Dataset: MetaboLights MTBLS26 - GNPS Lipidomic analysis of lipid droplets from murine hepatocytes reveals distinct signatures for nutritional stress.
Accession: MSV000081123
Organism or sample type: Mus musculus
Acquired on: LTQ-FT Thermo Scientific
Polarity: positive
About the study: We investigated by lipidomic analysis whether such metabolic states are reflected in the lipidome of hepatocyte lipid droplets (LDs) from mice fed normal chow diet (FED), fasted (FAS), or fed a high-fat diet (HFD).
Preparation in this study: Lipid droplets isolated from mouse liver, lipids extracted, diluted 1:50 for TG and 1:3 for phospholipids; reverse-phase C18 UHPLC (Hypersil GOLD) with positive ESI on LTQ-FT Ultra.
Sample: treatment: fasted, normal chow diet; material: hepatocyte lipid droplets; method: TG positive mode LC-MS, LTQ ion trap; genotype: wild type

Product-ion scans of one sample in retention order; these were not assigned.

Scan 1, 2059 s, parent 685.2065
Mz <- c(282.2412, 341.0118, 342.0424, 355.1380, 356.1756, 411.4060, 428.9343, 429.9194, 551.4299, 616.8449)
I <- c(5, 26, 32, 9, 17, 15, 44, 100, 4, 6)

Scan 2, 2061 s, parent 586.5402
Mz <- c(313.1994, 340.9176, 364.8650, 397.0367, 425.6993, 433.8187, 438.7692, 439.3922, 450.7691, 453.6761, 467.2687, 517.5981, 518.3368, 518.9166, 549.9570, 568.3280)
I <- c(100, 12, 7, 7, 9, 11, 6, 20, 7, 6, 25, 21, 12, 9, 7, 7)

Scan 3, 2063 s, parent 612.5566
Mz <- c(221.1187, 267.1467, 269.0113, 281.0667, 283.1523, 313.3518, 339.1551, 341.2163, 355.0023, 356.0012, 356.9763, 370.7871, 373.0093, 577.6168, 578.8351, 594.5332, 595.4417)
I <- c(6, 6, 4, 6, 5, 6, 7, 9, 53, 43, 100, 6, 6, 5, 5, 10, 8)

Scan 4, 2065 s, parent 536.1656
Mz <- c(281.0061, 502.8580, 518.7668)
I <- c(59, 39, 100)

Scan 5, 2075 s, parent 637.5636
Mz <- c(338.1871, 340.1786, 415.8675, 500.5905, 568.9615, 570.0532, 591.7710, 602.4783, 620.4850)
I <- c(12, 13, 10, 9, 8, 9, 11, 100, 38)

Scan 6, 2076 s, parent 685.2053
Mz <- c(282.2030, 341.0774, 342.1266, 355.0742, 356.1591, 411.3096, 428.9099, 429.9274, 439.4461, 667.5689)
I <- c(7, 27, 28, 15, 13, 12, 53, 100, 9, 7)

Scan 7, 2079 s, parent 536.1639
Mz <- c(281.0193, 502.8383, 518.0557, 518.7856)
I <- c(56, 33, 5, 100)

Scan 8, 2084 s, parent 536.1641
Mz <- c(280.9758, 502.8486, 518.7533)
I <- c(52, 42, 100)

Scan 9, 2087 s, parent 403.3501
Mz <- c(227.0403, 240.9735, 251.0403, 252.9501, 256.1387, 256.8964, 296.6795, 329.0328, 334.8956, 342.7930, 352.8628, 356.7810, 368.3423, 385.1904, 386.1547)
I <- c(8, 9, 6, 5, 5, 12, 5, 21, 100, 17, 4, 41, 17, 27, 4)

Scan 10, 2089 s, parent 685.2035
Mz <- c(207.0525, 267.0798, 268.0552, 341.0266, 342.0834, 355.0773, 356.0705, 385.2079, 411.2653, 429.0142, 429.9536, 439.4225, 616.8259)
I <- c(5, 4, 4, 39, 35, 7, 27, 4, 29, 54, 100, 6, 7)

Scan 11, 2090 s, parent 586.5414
Mz <- c(313.2075, 341.3178, 411.3475, 415.1818, 433.9498, 439.2727, 441.3636, 453.4118, 467.3222, 504.8543, 518.1502, 526.1329, 569.0876)
I <- c(100, 12, 26, 5, 12, 6, 4, 8, 35, 10, 55, 8, 26)

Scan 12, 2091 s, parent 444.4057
Mz <- c(222.8625, 284.0497, 298.2305, 308.8547, 318.0359, 341.2198, 348.3171, 359.1346, 375.8327, 396.4449, 397.9569, 399.2825, 409.1503, 425.8926, 427.1811)
I <- c(8, 6, 6, 22, 7, 8, 10, 6, 17, 12, 9, 12, 21, 21, 100)
